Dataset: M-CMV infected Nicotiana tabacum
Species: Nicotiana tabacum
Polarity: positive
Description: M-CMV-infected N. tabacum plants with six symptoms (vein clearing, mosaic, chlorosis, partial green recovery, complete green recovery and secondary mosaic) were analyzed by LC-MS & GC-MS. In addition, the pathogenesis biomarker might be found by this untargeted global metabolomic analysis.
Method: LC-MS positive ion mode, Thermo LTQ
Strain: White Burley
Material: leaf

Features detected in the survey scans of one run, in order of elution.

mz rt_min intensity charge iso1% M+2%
281.2 1.05 1.2e4 - - -
238.1 1.06 3.3e4 - - -
117.1 1.06 3.2e4 - - -
426.9 1.06 5.3e4 1 29 6
222.0 1.06 1.8e4 - - -
297.0 1.06 1.6e4 - - -
245.1 1.06 1.6e4 - - -
233.1 1.06 1.4e4 - - -
413.9 1.07 1.3e4 - - -
515.3 1.08 5.0e4 1 25 11
243.0 1.08 1.7e4 - - -
447.8 1.09 3.1e4 - - -
338.2 1.09 1.9e4 - - -
130.1 1.09 4.7e4 - - -
189.1 1.09 1.5e4 - - -
142.2 1.10 2.6e4 - - -
321.8 1.10 1.7e4 - - -
542.8 1.11 1.2e4 - - -
661.8 1.11 5.3e4 1 20 23
225.8 1.11 4.9e4 - - -
431.0 1.11 4.7e4 1 30 13
510.0 1.11 3.9e4 - - -
263.1 1.11 3.7e4 - - -
107.1 1.11 3.3e4 - - -
169.1 1.11 3.1e4 - - -
175.1 1.11 2.7e4 - - -
511.0 1.11 2.6e4 - - -
402.9 1.11 2.4e4 1 38 -
608.0 1.11 1.7e4 1 25 -
513.1 1.11 1.6e4 1 18 -
148.2 1.11 1.5e4 - - -
610.4 1.11 1.3e4 - - -
476.0 1.11 1.1e4 - - -
657.2 1.12 2.0e4 - - -
358.2 1.12 1.9e4 - - -
760.2 1.12 1.2e4 - - -
449.0 1.12 1.1e4 - - -
114.1 1.13 3.6e4 - - -
215.2 1.14 3.1e4 - - -
220.2 1.14 1.5e4 - - -
177.1 1.14 1.2e4 - - -
214.4 1.14 1.1e4 - - -
229.2 1.15 4.4e4 1 21 -
456.9 1.15 2.1e4 - - -
197.2 1.15 1.1e4 - - -
231.1 1.16 3.6e4 - - -
314.1 1.16 2.8e4 - - -
286.3 1.16 2.3e4 - - -
308.2 1.16 2.0e4 - - -
206.2 1.16 1.7e4 - - -
623.9 1.16 1.5e4 - - -
247.1 1.16 1.3e4 - - -
492.3 1.16 1.3e4 - - -
258.2 1.16 1.1e4 - - -
195.1 1.16 4.6e4 - - -
236.1 1.16 2.9e4 - - -
423.1 1.16 2.3e4 1 27 -
588.9 1.17 4.1e4 - - -
591.1 1.17 1.7e4 - - -
144.1 1.18 2.8e4 - - -
202.1 1.18 1.7e4 - - -
360.3 1.18 1.6e4 - - -
638.3 1.18 1.5e4 - - -
590.3 1.18 1.5e4 - - -
341.3 1.20 2.0e4 - - -
441.1 1.21 4.0e4 - - -
401.6 1.21 2.8e4 - - -
238.7 1.21 1.5e4 - - -
303.7 1.21 1.5e4 - - -
615.1 1.21 1.2e4 - - -
552.7 1.21 1.2e4 - - -
308.3 1.21 1.1e4 - - -
354.8 1.22 3.6e4 1 22 -
363.0 1.22 2.4e4 - - -
110.9 1.23 2.3e4 - - -
80.2 1.24 1.7e4 - - -
239.0 1.24 1.2e4 - - -
442.0 1.24 1.1e4 - - -
224.2 1.25 4.0e4 - - -
440.3 1.25 2.6e4 - - -
138.2 1.25 1.7e4 - - -
630.8 1.25 1.2e4 1 39 -
144.2 1.25 5.5e4 - - -
170.1 1.25 3.7e4 - - -
160.2 1.25 3.5e4 - - -
407.0 1.25 3.3e4 1 17 -
190.1 1.25 2.5e4 - - -
213.1 1.25 2.1e4 - - -
352.2 1.26 2.2e4 1 23 -
238.5 1.26 1.2e4 - - -
258.3 1.27 5.0e4 - - -
354.1 1.27 2.5e4 1 38 5
364.0 1.27 1.7e4 1 30 -
664.1 1.27 1.4e4 - - -
292.2 1.27 4.5e4 1 26 -
224.9 1.27 3.4e4 - - -
96.2 1.27 2.3e4 - - -
436.1 1.27 1.6e4 - - -
316.1 1.28 3.8e4 - - -
522.1 1.28 2.2e4 1 21 -
401.2 1.28 2.2e4 - - -
230.2 1.28 1.2e4 - - -
227.1 1.29 2.0e4 - - -
341.2 1.29 1.7e4 - - -
344.2 1.29 1.5e4 - - -
158.3 1.30 1.7e4 - - -
228.1 1.30 1.3e4 - - -
338.9 1.31 4.0e4 - - -
245.1 1.31 1.8e4 - - -
296.3 1.31 1.3e4 - - -
233.9 1.31 5.3e4 - - -
439.1 1.31 5.3e4 - - -
267.0 1.31 3.4e4 - - -
206.1 1.32 5.3e4 1 23 -
107.0 1.32 3.7e4 - - -
366.1 1.32 3.3e4 1 25 -
322.0 1.32 2.4e4 - - -
320.6 1.32 2.1e4 - - -
146.2 1.32 1.9e4 - - -
290.1 1.32 2.7e4 - - -
288.1 1.32 2.4e4 - - -
148.1 1.32 2.2e4 - - -
259.1 1.32 2.0e4 - - -
129.2 1.32 1.8e4 - - -
289.2 1.32 1.4e4 - - -
291.1 1.32 1.3e4 - - -
214.3 1.33 2.2e4 - - -
221.2 1.33 2.2e4 - - -
236.0 1.33 1.1e4 - - -
274.2 1.34 3.5e4 - - -
341.1 1.34 1.9e4 - - -
441.0 1.34 1.4e4 - - -
94.0 1.34 1.3e4 - - -
325.1 1.34 1.3e4 - - -
292.1 1.34 1.2e4 - - -
342.1 1.34 1.1e4 - - -
249.2 1.34 2.5e4 - - -
461.4 1.34 2.1e4 - - -
315.1 1.34 1.7e4 - - -
459.4 1.35 3.1e4 1 33 -
121.0 1.35 2.6e4 - - -
477.4 1.35 1.9e4 - - -
312.3 1.35 1.3e4 - - -
378.0 1.36 5.8e4 1 22 -
416.0 1.36 5.1e4 1 27 9
370.3 1.36 4.6e4 - - -
208.2 1.36 2.9e4 - - -
794.2 1.36 2.4e4 - - -
318.1 1.36 1.9e4 - - -
232.2 1.36 1.7e4 - - -
275.2 1.36 1.2e4 - - -
319.1 1.36 1.2e4 - - -
270.2 1.36 3.1e4 - - -
464.1 1.36 1.2e4 - - -
375.1 1.37 5.1e4 1 31 -
357.3 1.37 2.4e4 - - -
363.0 1.37 1.6e4 - - -
374.2 1.37 1.6e4 - - -
358.4 1.37 1.1e4 - - -
429.9 1.38 3.5e4 1 17 -
142.1 1.38 3.0e4 - - -
425.7 1.38 2.2e4 1 25 -
238.3 1.38 1.2e4 - - -
267.2 1.38 4.6e4 - - -
307.3 1.38 3.5e4 - - -
113.0 1.38 3.1e4 - - -
262.1 1.38 3.1e4 - - -
429.0 1.38 3.0e4 - - -
542.2 1.38 2.8e4 1 32 -
174.1 1.38 2.5e4 - - -
177.2 1.38 2.2e4 - - -
613.3 1.38 1.7e4 1 32 -
511.1 1.38 1.6e4 - - -
263.2 1.38 1.5e4 - - -
551.2 1.38 1.4e4 - - -
734.1 1.38 1.3e4 1 42 17
426.1 1.38 1.3e4 1 41 -
599.6 1.38 1.2e4 1 34 -
578.1 1.38 1.1e4 - - -
114.1 1.38 1.1e4 - - -
441.0 1.40 4.2e4 1 42 7
241.2 1.40 2.1e4 - - -
156.2 1.40 1.5e4 - - -
248.1 1.40 1.4e4 - - -
440.3 1.40 1.2e4 - - -
242.2 1.40 1.1e4 - - -
193.1 1.40 2.5e4 - - -
260.3 1.40 2.2e4 - - -
325.0 1.40 1.9e4 - - -
261.2 1.41 2.8e4 - - -
175.1 1.41 1.2e4 - - -
330.2 1.42 3.9e4 1 23 -
119.0 1.43 5.5e4 - - -
353.9 1.43 2.5e4 1 16 -
224.1 1.43 2.1e4 - - -
141.1 1.43 1.9e4 - - -
684.1 1.43 1.5e4 1 27 -
219.2 1.43 1.3e4 - - -
343.3 1.43 1.3e4 - - -
314.2 1.43 1.2e4 - - -
268.1 1.43 1.1e4 - - -
192.1 1.43 2.9e4 - - -
303.5 1.43 1.7e4 - - -
168.1 1.44 5.0e4 - - -
218.1 1.44 1.4e4 - - -
226.1 1.45 5.0e4 1 25 -
236.2 1.45 4.3e4 - - -
204.2 1.45 3.8e4 - - -
253.1 1.45 2.0e4 - - -
300.2 1.45 1.4e4 - - -
197.0 1.45 1.4e4 - - -
305.2 1.45 1.4e4 - - -
290.3 1.45 1.1e4 - - -
158.2 1.45 1.1e4 - - -
291.2 1.46 2.4e4 - - -
286.2 1.46 2.1e4 - - -
323.7 1.46 1.5e4 - - -
233.3 1.46 1.2e4 - - -
216.1 1.46 1.1e4 - - -
367.2 1.46 1.1e4 - - -
228.1 1.46 4.0e4 - - -
319.0 1.46 3.8e4 1 19 16
410.0 1.46 2.9e4 1 38 -
322.2 1.46 1.5e4 - - -
262.1 1.46 1.3e4 - - -
123.1 1.47 5.3e4 - - -
263.0 1.47 4.7e4 1 24 -
214.3 1.47 1.3e4 - - -
280.1 1.48 4.5e4 - - -
306.3 1.48 1.3e4 - - -
474.5 1.48 1.3e4 - - -
200.1 1.49 2.3e4 - - -
304.1 1.50 5.4e4 - - -
284.2 1.50 2.7e4 - - -
297.1 1.50 1.8e4 - - -
207.3 1.50 1.8e4 - - -
333.4 1.50 1.2e4 - - -
289.2 1.50 1.2e4 - - -
252.2 1.51 2.0e4 - - -
327.2 1.51 1.7e4 - - -
457.1 1.51 1.6e4 - - -
369.1 1.51 1.4e4 - - -
536.2 1.51 1.4e4 - - -
525.1 1.51 1.4e4 1 42 -
421.5 1.51 1.2e4 - - -
89.1 1.52 4.9e4 - - -
412.4 1.52 2.8e4 - - -
371.1 1.52 1.6e4 - - -
321.3 1.52 1.5e4 - - -
421.0 1.52 1.4e4 - - -
453.9 1.52 1.3e4 - - -
265.2 1.52 1.3e4 - - -
459.0 1.52 1.1e4 - - -
368.1 1.53 1.5e4 - - -
366.1 1.53 1.1e4 - - -
340.2 1.53 1.1e4 - - -
346.2 1.53 3.3e4 1 36 -
337.3 1.53 2.7e4 - - -
263.1 1.53 1.8e4 - - -
367.2 1.53 1.4e4 - - -
475.5 1.53 1.3e4 1 48 24
387.3 1.53 1.2e4 - - -
360.4 1.54 1.1e4 - - -
300.2 1.55 2.1e4 - - -
229.2 1.55 1.9e4 - - -
301.3 1.55 1.2e4 - - -
462.1 1.55 1.2e4 - - -
224.1 1.55 2.2e4 - - -
306.2 1.55 1.2e4 - - -
166.1 1.56 2.9e4 - - -
404.0 1.56 2.0e4 1 28 17
236.2 1.56 1.7e4 - - -
552.4 1.56 1.4e4 1 35 16
446.2 1.56 1.1e4 - - -
375.3 1.57 4.5e4 1 21 -
95.4 1.57 1.9e4 - - -
254.3 1.58 1.5e4 - - -
319.2 1.58 1.1e4 - - -
152.1 1.60 3.0e4 - - -
294.2 1.60 1.9e4 - - -
189.1 1.60 1.6e4 - - -
122.1 1.60 1.4e4 - - -
440.9 1.60 1.2e4 - - -
210.1 1.60 5.3e4 - - -
146.1 1.60 2.8e4 - - -
257.2 1.60 1.8e4 - - -
114.1 1.60 1.2e4 - - -
310.2 1.60 1.1e4 - - -
240.3 1.62 2.7e4 - - -
328.1 1.62 1.8e4 1 22 -
268.1 1.62 1.1e4 - - -
239.1 1.63 2.0e4 - - -
249.1 1.64 1.4e4 - - -
226.2 1.64 1.1e4 - - -
262.2 1.65 1.2e4 - - -
230.2 1.65 2.8e4 - - -
221.2 1.65 1.4e4 - - -
191.2 1.66 2.1e4 - - -
371.1 1.67 2.9e4 1 30 -
261.1 1.67 1.8e4 - - -
457.0 1.67 2.2e4 1 20 -
156.1 1.67 1.7e4 - - -
270.1 1.68 5.4e4 - - -
340.2 1.68 4.6e4 1 21 -
320.2 1.68 4.4e4 1 12 18
213.0 1.68 2.9e4 - - -
374.2 1.68 1.3e4 - - -
250.2 1.69 3.9e4 - - -
252.1 1.69 3.1e4 - - -
251.3 1.69 1.2e4 - - -
375.3 1.69 1.1e4 - - -
328.1 1.70 3.0e4 - - -
190.1 1.70 2.5e4 - - -
100.0 1.70 2.4e4 - - -
242.2 1.70 1.1e4 - - -
284.1 1.70 1.8e4 - - -
326.2 1.70 1.7e4 - - -
230.2 1.70 1.2e4 - - -
95.6 1.73 5.7e4 - - -
538.3 1.73 2.3e4 1 24 22
363.2 1.73 1.1e4 - - -
134.1 1.74 2.2e4 - - -
243.3 1.75 5.5e4 - - -
443.3 1.75 5.4e4 1 22 -
485.5 1.75 2.3e4 - - -
383.3 1.75 1.8e4 1 28 -
789.6 1.75 1.3e4 1 52 11
209.2 1.76 4.3e4 - - -
287.2 1.76 3.1e4 - - -
262.2 1.76 1.8e4 - - -
290.2 1.76 1.5e4 - - -
299.3 1.76 1.5e4 - - -
275.2 1.77 3.7e4 1 27 -
188.1 1.77 1.9e4 - - -
453.3 1.77 1.3e4 1 36 -
162.1 1.78 2.3e4 - - -
128.1 1.78 2.1e4 - - -
298.2 1.78 1.9e4 - - -
455.4 1.78 1.8e4 1 25 -
306.2 1.78 1.1e4 - - -
114.1 1.78 2.4e4 - - -
318.1 1.79 1.7e4 - - -
236.2 1.79 1.4e4 - - -
281.2 1.80 1.6e4 - - -
263.2 1.80 1.3e4 - - -
242.2 1.81 4.4e4 - - -
461.1 1.81 4.1e4 1 29 22
237.1 1.81 2.9e4 - - -
190.2 1.81 2.7e4 - - -
307.2 1.81 1.8e4 - - -
319.1 1.81 1.6e4 - - -
103.1 1.81 1.3e4 - - -
335.2 1.82 1.6e4 - - -
232.1 1.82 1.4e4 - - -
391.2 1.83 2.6e4 - - -
286.3 1.83 1.9e4 - - -
144.1 1.84 3.4e4 - - -
201.0 1.84 2.3e4 - - -
145.1 1.84 2.0e4 - - -
219.2 1.84 1.8e4 - - -
627.6 1.84 1.3e4 - - -
374.2 1.85 2.1e4 1 25 16
192.1 1.85 1.2e4 - - -
536.2 1.85 1.1e4 - - -
457.4 1.86 1.2e4 - - -
282.3 1.87 3.6e4 - - -
364.2 1.87 1.4e4 - - -
485.6 1.88 4.4e4 1 25 11
302.3 1.88 3.9e4 - - -
303.4 1.88 3.0e4 - - -
521.2 1.88 2.1e4 1 36 -
369.3 1.88 1.3e4 - - -
393.2 1.88 1.1e4 - - -
452.1 1.89 3.2e4 1 43 -
305.1 1.89 2.1e4 - - -
746.3 1.89 1.5e4 - - -
382.3 1.89 1.3e4 - - -
454.2 1.89 1.2e4 1 34 -
313.3 1.89 1.1e4 - - -
451.2 1.89 3.0e4 - - -
194.2 1.89 2.5e4 - - -
370.3 1.89 2.0e4 - - -
745.4 1.89 1.5e4 - - -
342.2 1.89 1.3e4 - - -
128.2 1.89 1.3e4 - - -
251.2 1.89 1.3e4 - - -
435.1 1.89 1.2e4 1 32 -
537.1 1.89 1.2e4 - - -
339.1 1.90 5.3e4 1 25 -
338.1 1.90 4.1e4 - - -
170.1 1.90 2.9e4 - - -
627.6 1.90 1.5e4 - - -
262.2 1.90 1.5e4 - - -
95.6 1.91 4.8e4 - - -
337.2 1.91 2.4e4 - - -
250.2 1.91 2.2e4 - - -
427.1 1.91 1.9e4 1 40 -
311.2 1.91 1.3e4 - - -
289.2 1.91 1.3e4 - - -
714.0 1.91 4.2e4 1 33 -
